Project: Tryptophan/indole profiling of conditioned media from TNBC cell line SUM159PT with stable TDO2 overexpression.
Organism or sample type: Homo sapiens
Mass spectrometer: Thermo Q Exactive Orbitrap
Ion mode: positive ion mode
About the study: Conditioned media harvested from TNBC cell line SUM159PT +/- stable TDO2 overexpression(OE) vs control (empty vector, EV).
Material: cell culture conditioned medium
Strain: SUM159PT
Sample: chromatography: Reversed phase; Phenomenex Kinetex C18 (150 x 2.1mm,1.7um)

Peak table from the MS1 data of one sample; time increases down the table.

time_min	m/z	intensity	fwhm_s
2.31	815.513	2.1e3	3
2.32	105.042	4.0e5	7
2.32	101.071	2.2e5	26
2.32	80.948	9.3e4	15
2.32	84.064	6.2e4	6
2.32	104.107	5.1e4	2
2.32	118.086	3.4e4	7
2.32	102.128	3.4e4	45
2.32	82.945	3.1e4	9
2.32	132.003	2.7e4	17
2.32	112.087	6.2e3	3
2.32	86.096	5.1e3	4
2.32	771.486	2.1e3	2
2.33	89.068	6.7e4	7
2.33	722.504	5.0e3	3
2.33	80.049	4.7e3	30
2.33	727.460	3.5e3	2
2.33	272.258	3.0e3	6
2.33	270.977	2.1e3	17
2.34	634.452	1.6e4	3
2.34	216.923	1.5e4	22
2.34	639.408	1.1e4	3
2.34	678.478	1.1e4	2
2.34	683.433	8.4e3	2
2.34	312.326	7.0e3	5
2.34	147.984	3.7e3	18
2.34	87.398	2.8e3	3
2.34	311.269	2.7e3	3
2.34	207.174	2.3e3	2
2.34	299.258	2.1e3	5
2.34	362.926	2.1e3	4
2.35	338.341	3.2e5	4
2.35	590.426	1.4e4	3
2.35	595.381	7.4e3	3
2.35	150.932	2.6e3	19
2.36	546.399	1.4e4	3
2.37	90.977	6.4e4	4
2.37	74.096	5.3e4	3
2.37	507.329	1.7e4	3
2.37	551.355	1.2e4	3
2.37	502.373	1.2e4	3
2.37	363.250	2.7e3	5
2.37	441.321	2.6e3	2
2.37	105.039	2.0e3	6
2.37	463.302	1.5e4	2
2.37	419.276	9.9e3	2
2.37	458.347	5.7e3	3
2.37	531.407	3.4e3	6
2.37	414.321	3.3e3	3
2.38	214.216	5.4e3	2
2.38	375.250	4.5e3	3
2.38	553.389	3.2e3	5
2.38	242.925	3.1e3	5
2.38	834.598	2.7e3	6
2.38	84.619	2.4e3	7
2.39	84.064	5.0e4	3
2.39	135.003	1.1e4	17
2.39	780.551	6.8e3	10
2.39	728.519	2.3e3	18
2.40	371.277	6.9e3	3
2.40	415.303	6.3e3	3
2.40	281.258	6.2e3	2
2.40	297.240	2.1e3	3
2.41	80.948	3.1e4	4
2.41	327.250	1.3e4	3
2.42	305.269	3.3e3	3
2.42	322.295	2.8e3	3
2.42	103.131	2.7e3	8
2.43	90.977	6.3e4	9
2.43	283.224	5.6e3	2
2.43	261.242	4.0e3	2
2.43	124.087	7.0e4	21
2.43	74.096	5.6e4	9
2.43	84.057	1.0e4	5
2.43	228.232	8.1e3	3
2.43	311.219	6.2e3	2
2.43	132.102	4.2e3	4
2.43	877.478	2.1e3	6
2.43	835.665	2.0e3	11
2.44	118.086	3.3e4	25
2.44	706.537	6.5e3	11
2.44	218.920	6.0e3	11
2.44	84.508	5.1e3	7
2.44	87.398	3.7e3	10
2.44	814.509	2.8e3	3
2.44	841.528	2.7e3	13
2.45	855.497	5.8e3	10
2.45	790.535	2.8e3	22
2.46	315.229	2.6e3	5
2.48	866.540	3.7e3	17
2.48	688.520	3.4e3	3
2.48	239.149	2.1e3	6
2.49	644.494	7.7e3	2
2.50	600.468	8.8e3	3
2.51	556.441	2.7e4	2
2.51	561.397	1.9e4	2
2.51	605.422	6.6e3	3
2.51	539.414	4.6e3	3
2.51	796.581	2.8e3	19
2.52	512.415	6.0e4	2
